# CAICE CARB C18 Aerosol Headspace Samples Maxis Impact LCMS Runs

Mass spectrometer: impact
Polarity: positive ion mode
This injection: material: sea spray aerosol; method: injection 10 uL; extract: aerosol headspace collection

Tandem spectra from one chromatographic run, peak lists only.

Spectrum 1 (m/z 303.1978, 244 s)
119.062: 10, 123.080: 6, 131.059: 27, 132.067: 25, 133.073: 10, 145.076: 29, 146.082: 7, 154.090: 7, 159.092: 15, 171.089: 12, 173.108: 21, 185.081: 8, 185.110: 12, 187.121: 12, 201.147: 7, 215.156: 16, 223.123: 17, 241.174: 8, 255.185: 17, 257.202: 100, 258.207: 21, 259.100: 10, 260.102: 7, 261.097: 6, 283.183: 6, 285.197: 32, 286.206: 9, 301.195: 12

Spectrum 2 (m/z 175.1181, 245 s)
46.045: 8, 75.047: 7, 92.046: 8, 98.976: 13, 119.013: 7, 119.039: 8, 119.058: 10, 124.991: 7, 126.967: 7, 128.060: 7, 129.971: 7, 130.019: 7, 130.057: 7, 131.061: 48, 132.068: 100, 133.073: 21, 140.990: 8, 145.075: 24, 148.051: 8, 148.080: 8, 151.039: 8, 157.076: 24, 158.083: 36, 159.091: 14, 160.064: 7, 160.101: 7, 161.029: 7, 173.106: 43

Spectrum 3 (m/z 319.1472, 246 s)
104.047: 6, 119.059: 37, 120.064: 4, 131.060: 100, 132.063: 5, 133.073: 5, 143.060: 4, 145.076: 5, 156.069: 4, 157.074: 8, 158.085: 10, 159.092: 56, 160.094: 6, 171.091: 20, 172.093: 5, 173.111: 9, 183.095: 8, 185.106: 4, 189.100: 6, 201.102: 77, 202.105: 10, 219.115: 13, 247.096: 4, 273.075: 26, 275.095: 8, 301.072: 7, 317.179: 6, 317.225: 4

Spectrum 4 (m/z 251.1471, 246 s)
104.063: 12, 119.085: 100, 121.093: 14, 123.080: 23, 127.077: 14, 131.059: 68, 132.067: 48, 133.074: 57, 134.076: 12, 134.100: 12, 143.008: 12, 145.085: 15, 145.106: 12, 153.094: 12, 156.104: 12, 159.095: 17, 163.074: 13, 166.036: 21, 167.913: 17, 168.043: 13, 174.077: 14, 185.924: 21, 198.016: 12, 203.068: 12, 203.105: 26, 204.945: 13, 222.114: 13, 235.112: 27

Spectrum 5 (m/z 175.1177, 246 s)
53.018: 7, 71.031: 7, 88.998: 7, 98.975: 12, 103.051: 7, 115.054: 6, 119.060: 12, 120.065: 12, 120.098: 7, 125.036: 7, 128.982: 6, 129.070: 6, 131.060: 22, 132.068: 100, 133.071: 21, 134.098: 7, 137.025: 7, 143.059: 6, 145.077: 31, 149.973: 7, 151.894: 8, 156.069: 6, 157.074: 21, 158.086: 32, 159.092: 10, 160.075: 7, 170.081: 6, 173.107: 27

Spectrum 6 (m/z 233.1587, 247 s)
104.051: 2, 105.053: 2, 119.061: 5, 121.099: 1, 131.060: 27, 132.068: 100, 132.959: 2, 133.071: 13, 134.076: 1, 142.957: 1, 143.061: 1, 145.076: 26, 146.081: 3, 147.092: 1, 148.938: 1, 156.069: 3, 157.077: 2, 158.082: 11, 159.092: 5, 170.077: 1, 171.092: 11, 172.101: 7, 173.107: 5, 185.108: 2, 198.065: 2, 213.145: 2, 215.155: 75, 216.156: 11

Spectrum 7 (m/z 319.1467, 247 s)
104.047: 7, 119.060: 31, 129.042: 8, 131.060: 93, 132.063: 11, 143.062: 9, 145.074: 10, 146.080: 5, 157.076: 11, 158.083: 19, 159.091: 42, 160.095: 7, 171.092: 42, 173.106: 7, 173.127: 7, 183.095: 12, 184.094: 6, 189.107: 7, 201.102: 100, 202.108: 11, 219.114: 6, 219.145: 5, 259.105: 5, 273.078: 27, 274.081: 7, 301.070: 15, 301.185: 5, 317.184: 8

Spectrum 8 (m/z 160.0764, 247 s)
49.072: 8, 90.039: 7, 91.037: 11, 104.047: 6, 105.004: 8, 108.005: 8, 117.060: 6, 118.053: 26, 119.061: 72, 120.058: 11, 129.048: 8, 129.073: 14, 130.035: 7, 130.076: 8, 131.060: 100, 132.068: 36, 133.073: 6, 144.052: 7, 144.072: 10, 145.077: 98, 146.051: 7, 146.083: 45, 156.070: 9, 157.076: 18

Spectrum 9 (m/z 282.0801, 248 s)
119.056: 11, 121.065: 12, 132.068: 24, 145.070: 11, 153.018: 10, 155.074: 10, 157.047: 35, 163.051: 9, 171.052: 10, 177.052: 20, 184.084: 15, 185.073: 13, 186.120: 10, 198.895: 9, 212.082: 100, 213.086: 31, 214.088: 14, 220.040: 9, 223.138: 10, 225.146: 12, 236.077: 13, 249.078: 9, 249.109: 9, 263.136: 10, 264.081: 19, 264.114: 16, 265.166: 10, 267.146: 11

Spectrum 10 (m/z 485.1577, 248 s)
119.058: 2, 169.077: 2, 170.083: 2, 198.080: 7, 267.117: 3, 270.089: 4, 311.093: 2, 321.112: 2, 323.093: 2, 349.109: 35, 350.111: 9, 351.123: 2, 424.139: 4, 425.147: 3, 435.133: 2, 439.163: 6, 440.174: 3, 449.151: 46, 450.155: 36, 451.156: 11, 452.139: 3, 453.139: 4, 466.138: 2, 467.162: 100, 467.256: 2, 468.165: 45, 469.169: 9, 470.178: 2

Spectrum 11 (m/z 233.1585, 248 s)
119.060: 23, 122.087: 6, 131.059: 48, 132.068: 100, 133.073: 10, 133.103: 5, 145.074: 36, 145.101: 5, 156.069: 8, 157.074: 11, 158.083: 26, 159.093: 25, 168.067: 5, 171.092: 15, 172.100: 25, 173.071: 10, 173.109: 13, 173.962: 8, 183.095: 5, 185.071: 10, 185.110: 39, 186.113: 10, 187.117: 7, 215.154: 84, 216.156: 17, 217.161: 9, 231.116: 11, 231.147: 5

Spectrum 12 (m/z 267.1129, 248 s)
46.006: 16, 123.078: 13, 129.073: 14, 137.100: 15, 156.997: 23, 157.052: 14, 159.079: 13, 161.095: 23, 167.068: 13, 168.074: 14, 172.063: 13, 179.107: 45, 187.110: 15, 193.099: 16, 203.105: 75, 204.111: 17, 207.100: 20, 209.078: 56, 210.081: 13, 211.089: 13, 221.115: 15, 223.002: 13, 223.097: 13, 227.940: 14, 231.095: 29, 240.066: 13, 249.111: 100, 267.116: 47

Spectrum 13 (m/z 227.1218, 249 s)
57.002: 9, 91.056: 9, 105.067: 30, 111.043: 11, 115.054: 9, 119.086: 12, 121.102: 32, 123.080: 100, 124.082: 12, 129.068: 12, 130.076: 18, 131.058: 17, 132.066: 13, 133.076: 9, 134.075: 12, 135.080: 13, 135.116: 10, 136.085: 27, 145.074: 19, 145.099: 9, 149.096: 14, 163.113: 14, 169.077: 11, 181.073: 12, 183.092: 18, 185.096: 10, 191.104: 13, 225.111: 11

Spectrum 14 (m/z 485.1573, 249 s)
169.075: 2, 171.094: 3, 173.105: 2, 198.082: 6, 199.082: 2, 248.179: 2, 253.145: 2, 270.094: 5, 271.100: 4, 316.099: 2, 321.126: 2, 337.109: 2, 349.108: 24, 349.169: 2, 350.112: 10, 351.123: 2, 423.132: 3, 439.128: 2, 439.168: 5, 440.165: 2, 449.150: 34, 450.156: 34, 451.162: 7, 452.138: 7, 466.153: 2, 467.162: 100, 468.165: 44, 469.167: 8

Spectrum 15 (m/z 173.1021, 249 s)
84.897: 7, 86.048: 8, 91.966: 8, 92.052: 7, 109.101: 7, 115.054: 6, 119.059: 15, 119.079: 12, 127.007: 6, 129.064: 6, 130.969: 6, 131.062: 29, 131.906: 7, 132.068: 100, 133.045: 9, 133.072: 29, 137.029: 7, 143.059: 17, 143.087: 7, 145.077: 28, 146.079: 7, 151.054: 6, 152.080: 6, 157.077: 31, 158.082: 52, 159.085: 9, 168.082: 7, 169.093: 7

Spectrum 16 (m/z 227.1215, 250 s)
85.044: 16, 105.069: 25, 105.889: 15, 109.064: 26, 111.044: 30, 119.046: 21, 121.098: 60, 122.103: 26, 123.080: 100, 130.075: 22, 132.069: 27, 136.086: 20, 138.032: 16, 139.116: 16, 142.956: 17, 145.076: 47, 146.079: 26, 147.087: 15, 149.097: 41, 156.066: 15, 158.067: 21, 166.029: 16, 173.102: 23, 204.049: 16, 209.087: 15, 211.081: 17, 213.100: 17, 227.118: 24

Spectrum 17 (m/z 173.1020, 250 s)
104.048: 6, 115.054: 6, 116.978: 6, 117.069: 12, 118.032: 7, 119.060: 17, 125.100: 6, 127.007: 6, 127.928: 7, 128.060: 11, 130.078: 11, 131.059: 60, 132.068: 100, 133.071: 26, 136.934: 6, 142.059: 8, 143.065: 6, 145.021: 6, 145.076: 22, 147.063: 6, 150.107: 7, 150.973: 7, 156.067: 16, 157.076: 29, 158.084: 62, 159.052: 6, 160.106: 6, 171.093: 9

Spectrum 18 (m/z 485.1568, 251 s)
105.072: 7, 141.107: 7, 177.070: 6, 182.932: 6, 194.974: 7, 219.076: 7, 226.069: 6, 227.131: 6, 237.074: 6, 239.175: 6, 253.144: 10, 285.094: 7, 297.087: 6, 315.082: 16, 316.100: 9, 349.109: 24, 350.116: 9, 351.124: 15, 352.128: 7, 359.125: 7, 371.105: 7, 449.153: 33, 450.158: 37, 451.152: 13, 453.133: 7, 467.160: 100, 468.164: 43, 469.160: 7

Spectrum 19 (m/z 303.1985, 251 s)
119.060: 8, 131.059: 15, 132.068: 36, 133.075: 6, 137.090: 6, 145.076: 24, 146.083: 13, 159.091: 6, 171.090: 10, 173.071: 6, 173.107: 7, 183.096: 7, 185.106: 10, 187.087: 6, 187.120: 7, 188.129: 6, 196.103: 6, 215.155: 8, 216.162: 6, 242.172: 6, 255.190: 12, 257.202: 100, 258.204: 14, 259.102: 9, 267.187: 6, 283.181: 11, 284.190: 6, 285.198: 42

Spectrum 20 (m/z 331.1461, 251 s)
119.060: 24, 130.930: 22, 131.059: 25, 132.067: 36, 134.038: 20, 143.058: 56, 145.073: 27, 146.080: 26, 147.088: 34, 149.049: 21, 165.128: 19, 166.941: 20, 170.086: 27, 171.090: 100, 183.096: 25, 185.111: 28, 187.080: 33, 199.125: 39, 209.998: 19, 213.103: 84, 214.121: 30, 215.074: 19, 249.062: 20, 259.096: 21, 261.112: 99, 262.116: 22, 271.176: 26, 283.191: 24

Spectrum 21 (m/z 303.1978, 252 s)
119.057: 4, 131.060: 18, 132.067: 16, 133.071: 4, 145.076: 15, 146.081: 10, 157.072: 6, 159.088: 9, 173.108: 20, 174.110: 4, 185.105: 5, 187.122: 7, 197.065: 4, 201.138: 3, 215.157: 9, 243.150: 5, 255.186: 5, 257.202: 100, 258.206: 18, 259.101: 5, 259.185: 4, 259.216: 4, 283.181: 15, 285.196: 22, 286.195: 4, 301.149: 4, 301.193: 9, 301.230: 4

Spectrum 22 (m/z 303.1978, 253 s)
98.972: 12, 119.059: 19, 123.082: 13, 123.117: 12, 131.057: 30, 132.067: 65, 133.076: 10, 145.074: 34, 157.077: 10, 167.071: 10, 172.100: 12, 173.104: 24, 183.096: 11, 186.126: 10, 187.123: 9, 199.114: 10, 255.188: 18, 257.202: 100, 258.087: 10, 258.206: 36, 259.095: 21, 260.096: 11, 283.181: 15, 285.196: 42, 285.227: 14, 286.205: 16, 301.190: 20, 301.232: 20

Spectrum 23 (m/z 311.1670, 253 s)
95.964: 13, 98.974: 13, 112.990: 12, 119.057: 13, 139.008: 12, 139.074: 12, 141.117: 23, 145.026: 13, 145.077: 23, 147.084: 13, 156.096: 12, 157.076: 14, 158.969: 16, 165.977: 13, 168.926: 12, 175.131: 13, 189.101: 58, 191.079: 18, 192.078: 22, 194.087: 14, 195.052: 16, 209.106: 42, 210.168: 13, 252.163: 100, 253.169: 23, 269.076: 17, 276.707: 14, 295.148: 15

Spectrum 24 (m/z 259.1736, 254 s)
95.082: 3, 98.974: 11, 116.989: 3, 119.058: 6, 131.059: 8, 132.068: 13, 133.076: 16, 134.081: 3, 142.122: 7, 143.124: 3, 145.077: 7, 158.082: 17, 159.087: 4, 170.083: 3, 172.096: 4, 173.107: 100, 174.110: 24, 183.093: 3, 184.099: 6, 187.122: 3, 191.121: 3, 197.109: 4, 199.124: 3, 211.126: 3, 215.154: 3, 241.173: 3, 243.183: 3, 257.164: 6

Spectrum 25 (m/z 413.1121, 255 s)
175.008: 6, 205.079: 5, 221.067: 5, 262.067: 6, 285.076: 6, 311.129: 24, 312.133: 7, 313.072: 19, 314.074: 8, 321.113: 5, 322.121: 5, 323.116: 5, 324.100: 15, 337.112: 5, 338.117: 25, 339.125: 62, 340.129: 18, 349.112: 11, 350.114: 6, 351.120: 12, 352.097: 32, 353.103: 16, 354.100: 5, 366.111: 6, 367.120: 100, 368.122: 25, 395.115: 32, 396.117: 12

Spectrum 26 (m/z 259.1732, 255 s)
98.974: 13, 119.050: 7, 119.084: 5, 121.098: 6, 123.113: 5, 131.058: 17, 132.066: 20, 133.075: 18, 145.075: 16, 146.082: 5, 149.134: 6, 158.088: 8, 158.999: 5, 164.074: 5, 171.093: 15, 173.107: 100, 174.110: 16, 177.004: 7, 184.096: 7, 187.118: 7, 207.066: 6, 212.049: 5, 215.153: 6, 216.096: 5, 239.120: 7, 241.169: 8, 257.166: 11, 259.175: 14

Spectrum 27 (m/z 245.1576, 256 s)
56.037: 40, 118.043: 44, 119.061: 100, 124.128: 54, 131.061: 74, 132.064: 76, 133.075: 56, 137.064: 43, 139.106: 39, 144.064: 49, 145.077: 68, 147.053: 43, 148.068: 48, 149.101: 65, 153.060: 47, 157.075: 57, 159.951: 45, 175.026: 41, 175.055: 44, 183.086: 89, 186.115: 48, 187.127: 55, 189.103: 65, 194.092: 41, 201.080: 41, 227.107: 50, 228.158: 57, 229.164: 68

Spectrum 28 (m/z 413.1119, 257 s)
119.055: 22, 123.114: 15, 141.109: 18, 205.081: 18, 213.034: 18, 225.108: 16, 227.058: 16, 236.120: 18, 243.088: 23, 245.065: 15, 285.076: 16, 286.080: 16, 300.098: 15, 308.119: 18, 311.130: 43, 313.069: 41, 324.102: 18, 338.118: 34, 339.121: 47, 340.129: 40, 349.106: 30, 351.118: 16, 352.096: 29, 353.103: 17, 367.118: 100, 368.123: 37, 395.115: 35, 396.118: 31

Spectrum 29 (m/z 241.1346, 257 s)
67.990: 13, 98.973: 100, 107.087: 13, 116.981: 14, 119.049: 15, 119.074: 14, 138.097: 13, 141.015: 17, 145.075: 24, 147.079: 15, 153.021: 14, 155.048: 19, 160.087: 14, 161.095: 17, 168.065: 16, 170.072: 14, 171.115: 14, 172.099: 15, 180.979: 19, 181.072: 17, 185.117: 13, 195.030: 14, 197.107: 13, 197.135: 13, 199.038: 14, 201.024: 13, 225.088: 17, 239.079: 21

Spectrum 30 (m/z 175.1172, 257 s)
92.047: 7, 93.049: 7, 96.992: 6, 103.051: 6, 119.058: 19, 128.058: 6, 131.059: 54, 132.068: 100, 132.956: 6, 133.070: 17, 133.948: 6, 134.079: 7, 135.065: 6, 136.836: 7, 141.034: 6, 145.075: 28, 145.097: 6, 146.081: 9, 147.051: 8, 147.980: 6, 152.063: 8, 157.077: 22, 158.084: 14, 159.089: 10, 161.021: 9, 161.095: 10, 169.011: 7, 173.108: 15

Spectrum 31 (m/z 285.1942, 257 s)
119.062: 39, 123.012: 25, 132.067: 36, 157.077: 41, 159.087: 26, 170.083: 27, 178.067: 30, 179.023: 27, 179.109: 27, 183.035: 25, 183.090: 81, 184.099: 36, 195.027: 34, 197.112: 30, 203.087: 29, 211.065: 27, 214.115: 28, 215.068: 26, 225.142: 55, 227.061: 43, 231.119: 32, 239.154: 100, 240.158: 42, 263.090: 36, 269.164: 32, 269.206: 30, 283.148: 33, 283.186: 25

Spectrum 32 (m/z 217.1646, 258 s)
92.048: 1, 98.974: 3, 104.047: 1, 114.945: 3, 115.956: 1, 119.060: 7, 120.064: 1, 131.060: 19, 132.068: 100, 132.957: 8, 133.073: 5, 134.076: 1, 142.953: 5, 143.060: 1, 145.076: 47, 146.081: 9, 147.091: 2, 149.961: 3, 150.971: 2, 158.098: 1, 159.092: 3, 161.108: 1

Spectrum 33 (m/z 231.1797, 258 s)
91.051: 2, 109.099: 2, 113.967: 2, 119.061: 4, 121.041: 1, 123.112: 1, 127.090: 1, 131.060: 1, 131.135: 1, 132.069: 5, 132.956: 2, 133.069: 2, 143.060: 1, 144.999: 1, 145.076: 100, 146.048: 1, 146.083: 93, 147.087: 6, 147.119: 1, 150.105: 2, 158.089: 2, 159.090: 2, 171.094: 2, 172.097: 3, 182.071: 2, 186.111: 1, 191.079: 1, 229.168: 2

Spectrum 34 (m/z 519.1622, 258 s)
131.059: 11, 132.070: 12, 133.076: 28, 157.076: 13, 171.091: 14, 172.100: 100, 173.103: 17, 175.087: 80, 199.087: 25, 257.085: 18, 259.097: 27, 283.099: 95, 284.103: 52, 285.077: 41, 286.090: 19, 300.107: 13, 301.108: 17, 302.118: 19, 321.110: 50, 325.111: 18, 326.117: 17, 327.123: 37, 328.131: 29, 343.120: 40, 439.164: 34, 440.166: 26, 457.176: 17, 475.193: 13

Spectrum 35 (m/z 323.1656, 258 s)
55.894: 17, 115.054: 18, 119.057: 19, 120.058: 19, 125.096: 16, 139.034: 16, 146.087: 23, 147.094: 46, 149.059: 19, 155.076: 17, 158.074: 18, 159.090: 100, 160.092: 28, 168.103: 18, 173.108: 29, 177.090: 28, 180.057: 18, 187.116: 21, 201.101: 53, 202.105: 21, 214.075: 16, 217.082: 16, 248.136: 19, 255.235: 16, 262.060: 17, 277.089: 17, 296.108: 19, 303.195: 21

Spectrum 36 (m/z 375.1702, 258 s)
103.862: 6, 118.051: 8, 119.058: 16, 131.059: 20, 136.100: 6, 148.092: 7, 159.090: 12, 160.109: 9, 171.091: 100, 197.107: 19, 199.122: 23, 200.126: 14, 205.098: 9, 206.057: 6, 217.100: 6, 227.097: 6, 227.116: 9, 240.126: 8, 257.129: 19, 261.116: 21, 262.116: 10, 297.012: 6, 297.143: 6, 297.174: 6, 297.987: 6, 343.184: 8, 357.253: 9, 373.154: 6

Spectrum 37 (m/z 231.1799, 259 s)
92.048: 1, 105.066: 2, 119.061: 3, 121.100: 2, 123.117: 1, 131.062: 2, 132.067: 5, 132.961: 2, 133.068: 1, 142.952: 1, 145.076: 100, 146.083: 73, 147.087: 10, 149.094: 2, 157.079: 2, 158.083: 2, 159.091: 5, 165.085: 1, 169.079: 1, 171.092: 2, 172.099: 1, 181.073: 2, 184.094: 1, 185.107: 2, 187.125: 2, 199.087: 2, 214.112: 2, 229.171: 1

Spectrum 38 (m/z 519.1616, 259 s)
133.075: 46, 151.093: 19, 157.078: 24, 172.104: 45, 175.087: 47, 176.090: 27, 185.105: 19, 259.094: 32, 260.096: 41, 283.097: 82, 284.106: 28, 285.076: 61, 286.088: 30, 297.110: 24, 302.119: 19, 307.097: 20, 315.148: 19, 321.112: 28, 322.115: 21, 325.107: 22, 326.114: 23, 327.123: 29, 328.134: 28, 334.178: 22, 339.124: 22, 343.116: 23, 439.163: 100, 458.179: 19

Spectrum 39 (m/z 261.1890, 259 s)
98.973: 34, 111.083: 9, 119.059: 13, 131.059: 31, 132.067: 64, 133.072: 14, 144.067: 12, 145.075: 23, 146.081: 14, 158.083: 11, 159.001: 14, 159.092: 21, 160.094: 9, 163.025: 12, 173.064: 9, 173.087: 12, 173.107: 12, 182.077: 9, 185.076: 11, 185.106: 15, 187.126: 10, 201.137: 12, 241.134: 9, 243.145: 11, 243.186: 100, 243.222: 11, 244.186: 33, 259.180: 21

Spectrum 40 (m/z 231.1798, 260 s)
105.068: 1, 109.065: 1, 111.047: 2, 118.052: 1, 119.060: 4, 121.103: 1, 131.060: 1, 132.068: 2, 132.957: 2, 143.059: 1, 145.076: 100, 146.083: 71, 147.087: 6, 157.076: 1, 158.084: 4, 159.091: 6, 160.101: 2, 168.069: 1, 169.074: 3, 170.081: 2, 171.091: 1, 173.102: 1, 183.093: 4, 184.097: 2, 185.107: 5, 186.116: 2, 187.126: 1, 211.084: 2

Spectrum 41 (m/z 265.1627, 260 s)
45.066: 6, 104.098: 6, 105.066: 10, 118.075: 6, 119.058: 13, 123.083: 7, 131.059: 64, 132.067: 49, 133.071: 13, 133.100: 11, 142.070: 9, 142.996: 6, 144.058: 15, 145.076: 42, 146.083: 23, 147.089: 11, 148.083: 7, 158.086: 8, 161.075: 8, 173.108: 100, 174.082: 7, 174.112: 10, 175.091: 7, 181.078: 6, 201.090: 16, 220.096: 6, 227.095: 6, 252.062: 7

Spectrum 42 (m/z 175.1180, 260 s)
60.000: 10, 88.081: 10, 94.896: 9, 96.992: 10, 104.049: 12, 106.055: 10, 106.910: 12, 111.077: 14, 115.965: 11, 116.982: 19, 119.058: 16, 121.878: 11, 125.027: 10, 125.109: 10, 128.063: 18, 131.060: 64, 132.068: 100, 133.073: 15, 142.949: 9, 145.075: 36, 146.080: 17, 152.969: 11, 153.018: 10, 156.066: 10, 157.076: 21, 158.083: 35, 159.090: 24, 173.107: 39

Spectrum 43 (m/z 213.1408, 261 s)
114.946: 46, 115.010: 10, 118.056: 10, 119.093: 11, 131.952: 21, 132.958: 100, 137.095: 12, 142.954: 31, 145.076: 38, 148.964: 11, 149.960: 13, 150.968: 26, 156.066: 17, 157.075: 16, 169.078: 16, 171.086: 11, 172.097: 17, 172.129: 10, 173.963: 17, 178.032: 9, 183.088: 22, 184.085: 10, 189.042: 14, 195.073: 13, 197.073: 13, 197.113: 14, 200.131: 10, 211.100: 15

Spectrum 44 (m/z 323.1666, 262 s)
103.025: 12, 103.051: 13, 119.054: 17, 120.836: 15, 121.107: 13, 131.060: 21, 133.078: 46, 145.010: 17, 145.063: 26, 146.080: 13, 149.060: 19, 159.089: 80, 160.093: 25, 163.075: 32, 171.037: 13, 173.103: 27, 175.993: 13, 185.059: 14, 191.105: 100, 191.142: 16, 192.111: 22, 201.104: 36, 204.120: 13, 224.052: 13, 254.048: 13, 284.998: 13, 307.000: 13, 321.259: 13

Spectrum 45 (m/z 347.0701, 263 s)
108.090: 4, 119.048: 4, 120.048: 5, 131.016: 6, 131.057: 5, 137.139: 4, 138.158: 4, 162.973: 4, 174.077: 4, 175.006: 17, 176.012: 4, 185.075: 6, 185.103: 4, 193.017: 17, 194.023: 5, 203.036: 7, 211.025: 10, 212.023: 6, 223.044: 4, 229.036: 5, 231.098: 4, 232.084: 9, 232.148: 4, 258.086: 7, 259.098: 100, 260.102: 27, 299.107: 5, 311.212: 8

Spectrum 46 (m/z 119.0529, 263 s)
55.038: 63, 91.053: 74, 92.049: 100, 93.049: 32

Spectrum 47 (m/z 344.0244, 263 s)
119.048: 12, 131.015: 8, 131.062: 8, 151.989: 9, 175.008: 19, 180.095: 7, 182.104: 8, 187.119: 10, 193.020: 17, 197.103: 13, 211.031: 14, 212.086: 9, 236.027: 12, 254.042: 14, 255.049: 7, 258.096: 11, 259.098: 100, 260.095: 10, 272.046: 9, 273.112: 7, 301.118: 12, 307.129: 9, 311.051: 9, 313.064: 9, 325.270: 8, 327.124: 8, 327.214: 7, 329.170: 9

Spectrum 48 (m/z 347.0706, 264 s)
62.991: 3, 88.893: 3, 119.050: 9, 121.100: 5, 131.061: 4, 155.071: 3, 157.056: 3, 175.007: 9, 193.017: 19, 194.028: 5, 201.106: 4, 211.028: 15, 221.079: 3, 227.044: 3, 229.032: 5, 231.119: 4, 232.090: 4, 233.113: 4, 240.904: 3, 258.089: 7, 259.098: 100, 260.103: 14, 300.084: 9, 301.101: 3, 311.075: 4, 331.124: 4, 331.182: 3, 345.226: 5

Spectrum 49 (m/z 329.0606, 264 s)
94.072: 18, 97.063: 19, 119.059: 27, 131.017: 14, 131.063: 17, 132.070: 16, 133.075: 69, 134.081: 18, 141.114: 15, 145.075: 13, 169.081: 21, 175.008: 70, 193.018: 92, 199.120: 19, 206.005: 24, 209.070: 40, 211.027: 86, 213.138: 100, 214.139: 33, 225.105: 18, 229.042: 26, 249.992: 17, 255.184: 17, 268.008: 22, 285.077: 13, 287.181: 15, 311.214: 15, 327.184: 16

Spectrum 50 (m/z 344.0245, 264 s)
119.052: 11, 120.048: 9, 125.094: 8, 151.115: 11, 159.067: 6, 175.009: 18, 185.107: 7, 193.015: 20, 195.093: 6, 211.022: 6, 223.092: 6, 229.041: 7, 247.099: 35, 254.037: 9, 257.023: 7, 258.089: 7, 259.098: 100, 259.141: 6, 260.101: 9, 269.129: 19, 273.054: 12, 273.103: 10, 274.110: 20, 275.114: 9, 300.088: 12, 302.105: 6, 325.236: 11, 327.210: 7

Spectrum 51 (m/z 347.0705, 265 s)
119.047: 9, 123.083: 7, 131.061: 8, 151.110: 10, 175.006: 10, 189.107: 7, 193.014: 32, 211.028: 19, 225.130: 7, 229.034: 7, 247.101: 24, 258.084: 13, 259.098: 100, 260.101: 31, 271.137: 7, 272.096: 11, 273.052: 7, 273.083: 7, 274.107: 37, 275.113: 12, 300.086: 13, 301.094: 8, 302.100: 8, 311.056: 8, 329.180: 8, 331.157: 8, 345.113: 7, 345.220: 9
